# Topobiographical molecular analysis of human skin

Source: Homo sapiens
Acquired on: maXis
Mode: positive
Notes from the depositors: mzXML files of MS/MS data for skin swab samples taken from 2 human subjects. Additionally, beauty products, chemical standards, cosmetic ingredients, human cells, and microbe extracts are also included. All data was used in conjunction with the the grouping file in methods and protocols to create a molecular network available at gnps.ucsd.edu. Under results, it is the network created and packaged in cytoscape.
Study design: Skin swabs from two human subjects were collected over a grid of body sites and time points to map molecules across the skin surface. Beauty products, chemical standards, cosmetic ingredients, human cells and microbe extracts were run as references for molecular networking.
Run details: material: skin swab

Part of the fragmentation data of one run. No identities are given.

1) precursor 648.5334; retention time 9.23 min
intense [>30%]: 336.8328
moderate [5-30%]: 117.0012, 308.9109, 323.0320, 333.0231, 337.8385, 360.9434, 376.9270, 378.9388, 631.0064, 632.0116, 644.9533, 645.9506, 646.9703

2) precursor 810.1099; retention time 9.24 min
intense [>30%]: 283.0340, 808.0347
moderate [5-30%]: 115.0185, 116.9950, 173.0130, 174.9941, 231.0072, 232.9851, 284.0405, 795.9878, 800.4550, 805.9297, 807.9387, 808.4498

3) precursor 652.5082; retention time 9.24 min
intense [>30%]: 336.8322, 360.9452, 378.9402, 411.0290
moderate [5-30%]: 104.9841, 121.0037, 152.9672, 266.9451, 278.9426, 296.9317, 337.8355, 361.9478, 379.9364, 650.9993

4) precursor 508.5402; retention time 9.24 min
intense [>30%]: 123.0101, 128.0059, 134.9717, 210.9668, 232.8898, 254.8598, 267.0000, 282.9492, 284.0660, 285.0743, 286.0625, 468.9377, 495.2827, 506.9772

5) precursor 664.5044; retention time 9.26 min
intense [>30%]: 173.0122, 364.8390, 655.4711, 655.9647, 656.9712, 660.9796, 661.3048, 661.6360, 661.9822, 662.9509
moderate [5-30%]: 116.9946, 232.9790, 254.9092, 660.9222

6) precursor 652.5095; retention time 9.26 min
intense [>30%]: 336.8319, 337.8335, 360.9478, 378.9438
moderate [5-30%]: 124.9575, 144.9854, 152.9652, 222.9502, 266.9445, 296.9308, 324.9044, 361.9441, 411.0287, 650.9937

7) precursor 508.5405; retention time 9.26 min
intense [>30%]: 145.0250, 174.9688, 182.9891, 190.9478, 191.9550, 195.9821, 229.9752, 256.0567, 283.0757, 284.0638, 336.8311, 489.0710
moderate [5-30%]: 137.0229, 255.0219

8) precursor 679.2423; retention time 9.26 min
intense [>30%]: 336.8334, 364.8409
moderate [5-30%]: 173.0145, 283.0316, 284.0324, 337.8342, 360.9464, 365.8439, 366.8424, 378.9358, 676.0652, 677.0754
faint [<5%]: 415.0125, 662.9169

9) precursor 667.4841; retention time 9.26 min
intense [>30%]: 663.9747, 664.4742, 664.9754
moderate [5-30%]: 173.0136, 174.9886, 220.9803, 231.0085, 364.8417, 655.4636, 655.9719, 656.4674, 657.9457, 665.4703, 665.9760

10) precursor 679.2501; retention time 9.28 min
intense [>30%]: 336.8327, 364.8415, 365.8439
moderate [5-30%]: 283.0343, 284.0341, 337.8358, 360.9427, 366.8456, 676.0652, 676.9153, 677.0636
faint [<5%]: 295.9554, 644.9325, 676.9747

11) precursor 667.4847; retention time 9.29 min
intense [>30%]: 663.9751, 664.4761, 664.9777
moderate [5-30%]: 115.0184, 116.9949, 173.0131, 231.0074, 655.4725, 655.9712, 656.4738, 657.9426, 665.4802, 665.9556
faint [<5%]: 232.9888

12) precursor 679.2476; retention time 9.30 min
intense [>30%]: 336.8308, 364.8413
moderate [5-30%]: 266.9402, 283.0336, 337.8309, 365.8457, 378.9432, 676.0632, 676.9166
faint [<5%]: 284.0353, 360.9471, 366.8487, 644.9250, 677.0581

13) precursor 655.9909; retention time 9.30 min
intense [>30%]: 173.0132, 283.0394, 309.0275, 336.8327, 400.9078, 401.9081, 651.9935, 654.0032
moderate [5-30%]: 308.9845, 337.8369, 360.9462, 361.9464, 378.9406, 652.9959

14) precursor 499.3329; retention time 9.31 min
intense [>30%]: 124.9582, 142.9543, 162.9421, 259.8849, 260.8940, 364.8436, 465.0206, 483.0148
moderate [5-30%]: 96.9855, 143.9572, 198.9704, 230.8803, 466.0236, 484.0264

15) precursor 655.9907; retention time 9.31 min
intense [>30%]: 232.9829, 309.0268, 400.9072, 651.9886, 652.9867, 654.0032
moderate [5-30%]: 116.9975, 173.0131, 204.9558, 231.0114, 337.8328, 360.9483, 401.9087, 402.9148

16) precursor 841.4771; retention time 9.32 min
intense [>30%]: 364.8398, 498.9385, 499.9351
moderate [5-30%]: 316.9159, 365.8430, 366.8397, 499.9728, 500.9379, 528.9399, 600.9670, 837.9756, 838.9713, 839.8987, 841.4858

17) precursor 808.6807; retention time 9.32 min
intense [>30%]: 173.0143, 283.0335
moderate [5-30%]: 115.0181, 116.9968, 231.0079, 232.0103, 270.0024, 271.9761, 284.0378, 289.0019, 336.8351, 498.9401, 800.9550, 801.4570

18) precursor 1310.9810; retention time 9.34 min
intense [>30%]: 116.0218, 116.9942, 173.0156, 216.9703, 258.9695, 364.3762, 376.9253, 411.0346, 600.9839, 606.8543, 729.9365, 750.9561, 1307.8536, 1308.8716

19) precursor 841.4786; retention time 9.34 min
intense [>30%]: 364.8419, 365.8410, 498.9357, 499.9407
moderate [5-30%]: 96.9863, 336.8292, 350.9330, 524.9248, 586.8859, 836.9106, 837.9327, 838.4168, 838.9604, 839.9100

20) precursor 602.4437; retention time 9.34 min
intense [>30%]: 316.9181, 364.8413, 365.8440, 411.0288, 412.0345
moderate [5-30%]: 132.9937, 180.9391, 260.9001, 317.9202, 328.9856, 412.8780, 548.0269, 598.9575, 599.9774

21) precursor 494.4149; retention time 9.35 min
intense [>30%]: 132.9930, 192.9662, 297.0386
moderate [5-30%]: 98.9654, 100.9801, 104.9490, 104.9840, 118.9901, 150.9513, 156.9739, 162.9458, 174.9738, 193.9675, 298.0412

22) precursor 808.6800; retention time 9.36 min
intense [>30%]: 173.0134, 283.0349, 284.0382
moderate [5-30%]: 137.0210, 213.9830, 231.0086, 232.9882, 241.0073, 242.9787, 289.0047, 336.8320, 800.4626, 800.9644, 806.0089

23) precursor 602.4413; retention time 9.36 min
intense [>30%]: 364.8423, 411.0311, 412.0348
moderate [5-30%]: 316.9186, 365.8470, 413.0367
faint [<5%]: 106.9639, 156.9775, 166.9689, 202.9807, 260.8997, 281.0219, 317.9232, 598.9694

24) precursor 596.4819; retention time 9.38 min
intense [>30%]: 294.9517, 411.0311
moderate [5-30%]: 106.9640, 166.9698, 194.9443, 256.9815, 276.9580, 278.9688, 279.0093, 295.9579, 412.0310, 437.0146, 593.0042, 593.0536

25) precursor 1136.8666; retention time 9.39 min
intense [>30%]: 309.0309
moderate [5-30%]: 310.0337, 1134.9268
faint [<5%]: 95.0087, 137.0210, 138.9750, 175.0377, 220.8461, 336.8352, 364.8512, 1131.8201, 1133.9534, 1134.9954, 1136.8556

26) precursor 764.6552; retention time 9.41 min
intense [>30%]: 283.0342, 762.0343, 762.9899
moderate [5-30%]: 222.8470, 231.0114, 260.9069, 284.0372, 285.0459, 307.0108, 366.9101, 524.9312, 526.9879, 761.9309, 762.9220

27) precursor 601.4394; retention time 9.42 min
intense [>30%]: 260.9016, 316.9174, 364.8426
moderate [5-30%]: 146.9633, 162.9450, 182.9599, 212.9348, 278.9665, 283.0386, 317.9193, 365.8419, 597.9671, 598.9406, 598.9798

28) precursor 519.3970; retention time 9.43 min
intense [>30%]: 104.9846, 190.9629, 203.9807, 218.9643, 220.9750, 262.9504, 263.9523, 324.0393, 336.8302, 516.8720
moderate [5-30%]: 113.0023, 162.9820, 303.9445, 437.5092

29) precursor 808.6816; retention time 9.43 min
intense [>30%]: 173.0144, 283.0353, 284.0365
moderate [5-30%]: 115.0186, 116.9985, 213.9843, 231.0095, 232.9863, 300.9768, 328.0048, 329.9763, 800.4596, 806.0322, 807.0210

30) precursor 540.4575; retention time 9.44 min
intense [>30%]: 210.9628
moderate [5-30%]: 98.9641, 104.9852, 132.9932, 136.9863, 156.9749, 164.9953, 174.9725, 192.9666, 194.9780, 211.9668, 264.9693
faint [<5%]: 128.9469, 505.0215

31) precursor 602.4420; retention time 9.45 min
intense [>30%]: 364.8429
moderate [5-30%]: 145.9893, 213.9810, 260.8987, 316.9189, 318.9348, 354.9553, 365.8465, 398.0735, 402.9734, 544.9881, 583.0134, 598.9515, 599.9604

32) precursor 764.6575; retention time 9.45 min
intense [>30%]: 283.0346
moderate [5-30%]: 132.9954, 208.9439, 231.0060, 284.0373, 285.0357, 307.0159, 311.0486, 336.8329, 364.8595, 366.9275, 761.0085, 762.0366, 762.9629

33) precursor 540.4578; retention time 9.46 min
intense [>30%]: 210.9632
moderate [5-30%]: 98.9633, 132.9930, 146.9998, 192.9653, 193.9691, 194.9803, 211.9659
faint [<5%]: 112.9704, 116.9599, 128.9520, 150.9886, 174.9711, 538.1026

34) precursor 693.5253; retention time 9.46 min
intense [>30%]: 116.9965, 255.0256, 256.0278, 281.0221, 283.0335, 309.0292, 350.8957, 684.4696, 684.9835, 690.9763
moderate [5-30%]: 175.0157, 678.9725, 691.9349, 691.9850

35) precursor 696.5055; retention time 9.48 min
intense [>30%]: 692.9732, 693.4746, 693.9723
moderate [5-30%]: 115.0179, 173.0138, 174.0152, 174.9946, 231.0097, 232.9851, 309.0310, 684.9749, 685.9614, 694.4638, 694.9630

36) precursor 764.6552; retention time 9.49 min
intense [>30%]: 283.0350, 307.0155
moderate [5-30%]: 106.9978, 182.9606, 232.8904, 266.9437, 284.0381, 336.8186, 364.8434, 544.9645, 727.0180, 760.9594, 762.0325, 763.0319

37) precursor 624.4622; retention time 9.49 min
intense [>30%]: 210.9242, 294.9556, 313.0263, 395.0545, 620.6011, 622.6646
moderate [5-30%]: 150.9921, 211.9288, 277.9606, 280.9116, 364.8469, 396.0525, 616.9711, 620.9423

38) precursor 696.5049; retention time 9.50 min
intense [>30%]: 692.9769, 693.4755, 693.9782
moderate [5-30%]: 115.0181, 116.9977, 173.0148, 281.0182, 309.0304, 684.4656, 684.9724, 694.4677, 694.9681
faint [<5%]: 232.9884, 380.8020

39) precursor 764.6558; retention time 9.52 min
intense [>30%]: 283.0347
moderate [5-30%]: 284.0363, 307.0215, 309.0291, 411.0449, 465.0010, 484.8951, 592.9776, 747.0308, 761.0239, 761.9678, 762.0374, 762.9769, 763.0401

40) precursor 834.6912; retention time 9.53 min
intense [>30%]: 309.0304
moderate [5-30%]: 294.9538, 310.0297, 311.0461, 353.0289, 518.9789, 668.0493, 669.0474, 829.9211, 831.4630, 831.9134, 831.9576, 832.0203, 833.0021

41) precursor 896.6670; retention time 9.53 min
intense [>30%]: 115.0191, 173.0140, 283.0325, 307.0094, 364.8416, 892.9210, 892.9711, 893.9997, 894.9389
moderate [5-30%]: 232.9808, 323.0031, 596.9727, 813.9454, 844.9891

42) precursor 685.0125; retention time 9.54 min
intense [>30%]: 115.0201, 173.0146, 231.0100, 289.0027, 336.8351, 365.8504, 366.8379, 400.9065, 680.9966, 682.0096, 682.6266, 682.9419, 682.9731, 683.0160

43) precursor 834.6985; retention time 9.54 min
intense [>30%]: 309.0291, 832.0201
moderate [5-30%]: 121.0014, 227.0196, 260.8955, 310.0317, 336.8312, 520.9874, 830.9466, 831.9310, 832.2239, 832.4877, 832.9091, 833.0227

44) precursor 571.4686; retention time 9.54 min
intense [>30%]: 411.0322
moderate [5-30%]: 106.9997, 132.9951, 143.9646, 232.8853, 248.9508, 250.9732, 260.8970, 336.7610, 336.8324, 344.9613, 364.8388, 412.0354, 552.0449

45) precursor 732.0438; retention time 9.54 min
intense [>30%]: 309.0298, 310.0334, 728.9488
moderate [5-30%]: 255.0218, 283.0328, 310.0725, 332.8954, 336.8302, 337.8377, 414.8716, 713.9836, 727.9537, 728.8423, 729.9626

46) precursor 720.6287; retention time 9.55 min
intense [>30%]: 283.0344
moderate [5-30%]: 284.0387, 307.0139, 308.0148, 309.0280, 376.9229, 380.8045, 713.9713, 716.9304, 716.9713, 717.9888, 718.0311, 718.9575, 719.0318

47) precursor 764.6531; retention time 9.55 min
intense [>30%]: 283.0363
moderate [5-30%]: 126.9734, 173.0151, 284.0371, 307.0154, 308.0158, 309.0240, 336.8330, 364.8409, 727.0274, 762.0344, 762.9489, 762.9844, 763.0466

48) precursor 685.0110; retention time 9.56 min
intense [>30%]: 173.0119, 231.0065, 232.9822, 272.9666, 289.0061, 364.8380, 366.8427, 400.9128, 402.9241, 681.0013, 681.2925, 682.0172, 682.9357, 683.0079

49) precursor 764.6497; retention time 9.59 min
intense [>30%]: 283.1493
moderate [5-30%]: 284.1526, 307.1387, 309.1470, 545.1968, 762.3389
faint [<5%]: 97.0640, 157.0329, 311.1626, 364.9964, 727.3274, 761.2230, 761.3187, 762.2625

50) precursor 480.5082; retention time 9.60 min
intense [>30%]: 111.0719, 112.0377, 133.0453, 141.0538, 166.0282, 186.1075, 228.1346, 239.0563, 284.1783, 336.9663, 394.8883, 463.2283, 465.1981, 477.1228

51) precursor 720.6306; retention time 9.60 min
intense [>30%]: 283.1490, 307.1393
moderate [5-30%]: 134.9481, 261.0060, 284.1502, 285.1532, 308.1382, 309.1495, 380.9559, 421.1711, 445.1313, 683.3064, 717.2097, 718.3248

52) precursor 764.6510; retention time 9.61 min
intense [>30%]: 283.2625, 764.6578
moderate [5-30%]: 175.1336, 214.1574, 284.2659, 285.2728, 307.2608, 323.2947, 445.2887, 747.6493, 761.5872, 762.6514
faint [<5%]: 117.0907, 762.5865

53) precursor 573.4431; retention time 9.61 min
intense [>30%]: 337.1021, 573.4460
moderate [5-30%]: 153.0895, 225.1835, 233.0831, 249.2029, 261.1107, 261.1485, 262.1095, 269.2176, 273.2055, 338.1035, 365.1354, 554.4451

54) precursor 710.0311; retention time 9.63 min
intense [>30%]: 365.1351
moderate [5-30%]: 309.2779, 366.1382, 367.1403, 710.0328
faint [<5%]: 310.2799, 707.5583

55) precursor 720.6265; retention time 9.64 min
intense [>30%]: 283.2614, 284.2652, 720.6354
moderate [5-30%]: 107.0835, 173.1504, 233.1750, 307.2627, 501.3819, 683.5828, 687.5253, 717.4778, 717.5373, 718.5097, 718.6187

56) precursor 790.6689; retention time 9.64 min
intense [>30%]: 309.2757, 790.6769
moderate [5-30%]: 151.1107, 195.1025, 307.2615, 310.2823, 337.0968, 365.1385, 383.2020, 521.3010, 786.5863, 788.5618, 788.6362, 788.6676

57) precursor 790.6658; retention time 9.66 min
intense [>30%]: 309.2769, 790.6736
moderate [5-30%]: 137.1333, 231.2013, 307.2596, 309.2033, 310.2786, 311.2844, 365.1319, 480.5070, 533.3406, 788.5793, 788.6040, 788.6619

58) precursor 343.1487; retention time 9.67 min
intense [>30%]: 163.0751
moderate [5-30%]: 100.9686, 105.0321, 164.0764, 165.0967, 189.0467, 223.1329, 238.9322, 341.1928
faint [<5%]: 138.1012, 145.0700, 153.0872, 163.0467, 227.1961

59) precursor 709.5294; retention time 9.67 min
intense [>30%]: 365.1350
moderate [5-30%]: 309.2776, 366.1378, 367.1381, 709.5299
faint [<5%]: 243.0954, 310.2815, 707.5640

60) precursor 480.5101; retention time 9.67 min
intense [>30%]: 480.5123
moderate [5-30%]: 102.0884, 133.1030, 141.1116, 175.1309, 175.9527, 177.1279, 225.0504, 249.1372, 261.0055, 261.1115, 266.2186, 283.1824, 367.1375

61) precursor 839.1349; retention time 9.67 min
intense [>30%]: 115.1129, 227.2003, 309.2772, 310.2867, 662.6147, 835.7025, 837.6324, 839.1420
moderate [5-30%]: 117.0884, 173.1509, 269.2544, 834.6948, 836.6324, 836.7057

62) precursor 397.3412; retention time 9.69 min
intense [>30%]: 397.3450
moderate [5-30%]: 107.9660, 125.1315, 133.0755, 147.1141, 155.0861, 161.1306, 162.9858, 169.1007, 195.1225, 197.0766, 223.1477, 227.1841, 395.3690

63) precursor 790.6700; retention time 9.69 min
intense [>30%]: 309.2780, 790.6741
moderate [5-30%]: 128.0889, 184.2095, 307.2645, 310.2803, 337.1070, 365.1362, 397.3466, 398.3420, 447.3042, 787.5896, 788.5718, 788.6640

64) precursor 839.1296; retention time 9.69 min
intense [>30%]: 173.1524, 227.2004, 309.2769, 835.7062, 839.1350
moderate [5-30%]: 115.1123, 117.0925, 365.1364, 397.3435, 662.6099, 680.6218, 836.6263, 836.6989, 837.6240

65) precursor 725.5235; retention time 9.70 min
intense [>30%]: 722.5532, 723.0561, 723.5590, 725.5290
moderate [5-30%]: 115.1103, 147.1173, 173.1543, 233.0784, 283.2614, 337.0966, 381.1064, 721.6384, 722.3135, 722.6520

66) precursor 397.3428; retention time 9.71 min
intense [>30%]: 397.3443
moderate [5-30%]: 105.0686, 109.1008, 123.1135, 145.0649, 197.0065, 201.1609, 227.1776, 251.1239, 261.1064, 269.8701, 284.8144, 337.0909, 395.3621

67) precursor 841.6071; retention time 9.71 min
intense [>30%]: 838.6357, 839.1367, 839.6424, 841.6158
moderate [5-30%]: 115.1101, 117.0889, 149.0938, 173.1533, 175.1344, 227.2009, 365.1358, 662.6042, 663.6115, 680.6166

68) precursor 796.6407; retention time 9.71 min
intense [>30%]: 227.1985, 796.6422
moderate [5-30%]: 203.1594, 228.2030, 269.2423, 272.2038, 309.2731, 397.3432, 409.3990, 485.2793, 487.2960, 513.3223, 793.6262, 794.6279

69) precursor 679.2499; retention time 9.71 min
intense [>30%]: 337.1012, 365.1339
moderate [5-30%]: 283.2635, 338.1074, 339.1100, 361.2346, 366.1362, 379.2433, 676.6072, 677.4884, 677.6052
faint [<5%]: 284.2656, 367.1390, 676.5084

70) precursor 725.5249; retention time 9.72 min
intense [>30%]: 722.5522, 723.0542, 723.5576, 725.5312
moderate [5-30%]: 115.1111, 173.1534, 284.2635, 381.1066, 722.3304, 722.6306
faint [<5%]: 117.0908, 233.1673, 371.2432, 723.3168

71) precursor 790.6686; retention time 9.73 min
intense [>30%]: 309.2784, 788.6671, 790.6743
moderate [5-30%]: 121.1043, 307.2667, 310.2772, 311.2872, 337.0957, 365.1363, 366.1402, 622.9491, 774.5601, 787.5669, 788.5845

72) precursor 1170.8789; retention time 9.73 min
intense [>30%]: 255.2303, 309.2780, 1170.8859
moderate [5-30%]: 109.1011, 247.2455, 256.2337, 257.2419, 281.2459, 283.2615, 310.2784, 365.1249, 573.4214, 589.4379, 1168.9186

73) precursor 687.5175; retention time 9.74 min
intense [>30%]: 309.2781, 310.2818, 687.5211
moderate [5-30%]: 133.0818, 265.2559, 283.2641, 311.2951, 364.2527, 431.2881, 684.4922, 684.5511, 684.6279, 684.8482, 685.5296

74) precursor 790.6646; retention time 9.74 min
intense [>30%]: 309.2783, 790.6760
moderate [5-30%]: 101.0588, 233.0730, 307.2606, 310.2847, 311.2903, 335.3009, 365.1310, 366.1395, 561.3877, 787.5728, 788.5880, 788.6662

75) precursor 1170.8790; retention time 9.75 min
intense [>30%]: 255.2314, 309.2803, 310.2847, 1170.8838
moderate [5-30%]: 135.1179, 256.2331, 281.2428, 283.2626, 297.2738, 365.1313, 1167.8049, 1168.2657, 1168.8672, 1168.9114

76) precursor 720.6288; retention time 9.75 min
intense [>30%]: 115.1100, 173.1528, 231.1946, 233.1754, 269.7173, 283.2630, 298.7408, 714.0380, 720.6370
moderate [5-30%]: 243.1761, 289.2401, 291.2162, 327.7613, 714.5438

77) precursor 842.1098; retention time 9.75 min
intense [>30%]: 173.1527, 838.6365, 839.1403, 839.6444, 840.1407, 842.1154
moderate [5-30%]: 115.1100, 117.0905, 175.1344, 227.1999, 231.1940, 233.1762, 269.2449, 365.1361

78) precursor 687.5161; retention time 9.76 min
intense [>30%]: 309.2776, 687.5188
moderate [5-30%]: 173.1344, 297.2766, 307.2694, 310.2804, 343.2319, 375.2079, 605.4822, 683.4898, 684.0140, 685.5148, 685.6338
faint [<5%]: 402.2400

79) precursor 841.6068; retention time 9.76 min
intense [>30%]: 838.6383, 839.1379, 839.6396, 841.6171
moderate [5-30%]: 115.1098, 117.0892, 173.1532, 227.1983, 231.1914, 233.1745, 269.2492, 289.2336, 366.1401, 369.2573

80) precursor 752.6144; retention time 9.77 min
intense [>30%]: 227.1988, 752.6218
moderate [5-30%]: 163.0772, 183.0984, 214.1582, 228.2022, 283.2592, 309.2777, 365.1335, 442.8540, 716.0339, 748.6035, 749.5759, 750.6495

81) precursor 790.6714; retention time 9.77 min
intense [>30%]: 309.2781, 790.6738
moderate [5-30%]: 99.0401, 307.2618, 308.2744, 310.2821, 445.2912, 447.2924, 735.5814, 788.6624
faint [<5%]: 107.0868, 323.2224, 449.2869, 788.5889

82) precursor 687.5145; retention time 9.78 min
intense [>30%]: 309.2784, 310.2791, 687.5206
moderate [5-30%]: 95.0857, 133.0837, 147.1150, 177.1116, 255.2284, 307.2608, 365.1404, 401.2315, 683.8388, 685.4362, 685.5034

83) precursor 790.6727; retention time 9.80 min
intense [>30%]: 309.2767, 790.6727
moderate [5-30%]: 160.1225, 267.1598, 307.2626, 310.2800, 311.2865, 337.1022, 365.1344, 482.2996, 591.4417, 787.5851, 788.6613
faint [<5%]: 177.1306

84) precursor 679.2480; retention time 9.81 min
intense [>30%]: 337.1026, 365.1349, 366.1377
moderate [5-30%]: 283.2606, 297.1680, 338.1087, 361.2337, 677.5325, 677.6072
faint [<5%]: 284.2651, 339.1122, 362.2439, 367.1380, 379.2474

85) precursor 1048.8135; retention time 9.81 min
intense [>30%]: 309.2775, 1048.8190
moderate [5-30%]: 261.1071, 310.2811, 792.6006, 1045.7012, 1045.7889
faint [<5%]: 159.1169, 283.2525, 291.2083, 330.2404, 520.3300, 736.6022, 1045.8511

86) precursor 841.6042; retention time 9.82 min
intense [>30%]: 838.6368, 839.1371, 839.6392, 841.6129
moderate [5-30%]: 115.1120, 116.1172, 117.0894, 173.1519, 174.1535, 233.1733, 365.1407, 664.6187, 682.6326, 837.6276

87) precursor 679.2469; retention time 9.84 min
intense [>30%]: 337.1046, 365.1362
moderate [5-30%]: 283.2614, 338.1093, 339.1116, 366.1379
faint [<5%]: 149.0579, 267.1638, 279.1999, 284.2679, 367.1425, 368.1379, 676.6038, 677.6170

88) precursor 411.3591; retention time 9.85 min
intense [>30%]: 411.3612
moderate [5-30%]: 105.0709, 109.0980, 116.0638, 145.1012, 157.0982, 161.0932, 161.1333, 163.1535, 193.1970, 197.1354, 201.1177, 242.1700, 297.2690

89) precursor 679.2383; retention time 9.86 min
intense [>30%]: 337.1030, 365.1351
moderate [5-30%]: 338.1083, 366.1384, 367.1361
faint [<5%]: 175.1283, 233.1760, 283.2607, 347.2809, 676.6154

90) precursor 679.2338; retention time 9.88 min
intense [>30%]: 337.1045, 365.1352
moderate [5-30%]: 283.2627, 338.1071, 366.1373
faint [<5%]: 141.1102, 267.1519, 270.9755, 335.1746, 339.1098, 367.1411, 368.1522, 676.6115, 677.6132

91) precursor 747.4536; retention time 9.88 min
intense [>30%]: 337.1028
moderate [5-30%]: 100.0875, 145.1045, 161.0977, 214.1493, 227.1270, 251.0486, 307.1809, 309.2758, 310.2818, 321.3377, 338.1068, 367.3163, 744.5702
